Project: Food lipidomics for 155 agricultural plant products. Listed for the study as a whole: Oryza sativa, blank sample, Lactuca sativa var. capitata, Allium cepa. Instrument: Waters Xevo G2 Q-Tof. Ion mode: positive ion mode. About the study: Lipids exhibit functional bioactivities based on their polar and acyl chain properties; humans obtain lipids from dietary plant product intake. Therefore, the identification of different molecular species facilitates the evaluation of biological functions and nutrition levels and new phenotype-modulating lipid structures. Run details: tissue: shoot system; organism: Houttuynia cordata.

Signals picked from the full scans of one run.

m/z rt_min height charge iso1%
1021.809 7.21 1.3e3 - -
945.744 7.21 1.3e3 1 87
740.669 7.21 1.3e3 - -
934.802 7.21 9.2e2 - -
690.507 7.21 8.1e2 - -
874.582 7.21 6.3e2 - -
1297.051 7.24 1.9e3 1 71
1008.862 7.24 1.5e3 1 36
740.636 7.24 1.3e3 - -
798.735 7.24 9.9e2 - -
728.623 7.24 9.2e2 - -
1142.894 7.24 8.8e2 - -
1036.863 7.24 8.4e2 - -
1009.847 7.24 7.3e2 - -
1063.857 7.24 7.0e2 - -
838.740 7.24 6.0e2 - -
757.630 7.24 4.4e2 - -
1297.033 7.26 2.1e3 1 63
1469.007 7.26 6.8e2 - -
873.748 7.26 5.4e2 - -
994.815 7.26 5.0e2 - -
831.755 7.26 4.9e2 - -
600.540 7.26 4.5e2 - -
555.474 7.26 3.5e2 - -
916.834 7.28 2.0e3 1 77
968.834 7.28 1.9e3 - -
547.508 7.28 9.4e2 - -
595.483 7.28 8.8e2 - -
844.717 7.28 5.7e2 - -
882.750 7.29 1.8e3 - -
1324.058 7.29 1.1e3 1 63
594.478 7.29 1.0e3 - -
980.276 7.29 7.5e2 - -
571.506 7.29 6.8e2 - -
938.788 7.29 6.7e2 - -
721.618 7.29 6.5e2 - -
663.627 7.29 6.1e2 - -
872.749 7.29 5.9e2 - -
964.825 7.29 5.0e2 - -
901.799 7.29 4.7e2 - -
950.819 7.29 4.7e2 - -
605.621 7.30 1.9e3 - -
931.804 7.30 1.9e3 1 57
697.629 7.30 1.7e3 - -
629.582 7.30 1.4e3 - -
1323.075 7.30 1.1e3 - -
543.479 7.30 1.0e3 1 51
916.799 7.30 1.0e3 - -
690.494 7.30 6.4e2 - -
833.645 7.30 5.4e2 - -
417.378 7.30 4.3e2 - -
1254.989 7.31 1.1e3 - -
1216.984 7.31 5.5e2 - -
829.733 7.31 5.2e2 - -
669.620 7.31 5.2e2 - -
749.638 7.32 1.6e3 - -
599.547 7.32 6.9e2 - -
698.615 7.32 6.7e2 - -
780.565 7.32 5.2e2 - -
937.812 7.32 4.7e2 - -
915.806 7.32 4.7e2 - -
962.819 7.32 4.2e2 - -
670.604 7.32 3.8e2 - -
151.122 7.32 3.3e2 - -
930.821 7.33 1.7e3 - -
818.661 7.33 1.4e3 - -
947.815 7.33 1.4e3 - -
817.670 7.33 1.2e3 - -
995.840 7.33 9.9e2 - -
1064.902 7.33 4.7e2 - -
1010.871 7.34 2.2e3 1 58
749.653 7.34 1.4e3 - -
751.660 7.34 1.1e3 - -
169.137 7.34 8.5e2 - -
843.742 7.34 6.4e2 - -
1051.898 7.34 6.3e2 - -
873.603 7.34 6.1e2 - -
739.674 7.34 4.9e2 - -
885.557 7.34 3.0e2 - -
965.801 7.35 1.7e3 - -
689.665 7.35 1.0e3 - -
890.776 7.35 8.6e2 1 88
886.771 7.35 7.1e2 - -
1038.885 7.35 6.6e2 1 86
169.130 7.35 6.6e2 - -
791.698 7.35 5.8e2 - -
997.855 7.35 5.0e2 - -
917.779 7.35 3.8e2 - -
943.785 7.36 1.1e3 - -
644.591 7.36 1.1e3 - -
802.721 7.36 1.1e3 - -
872.777 7.36 9.9e2 - -
1013.836 7.36 9.3e2 - -
891.788 7.36 8.6e2 - -
630.572 7.36 6.9e2 - -
803.746 7.36 5.3e2 - -
363.320 7.36 3.9e2 - -
171.144 7.36 3.6e2 - -
167.036 7.36 3.3e2 - -
659.611 7.39 1.6e3 - -
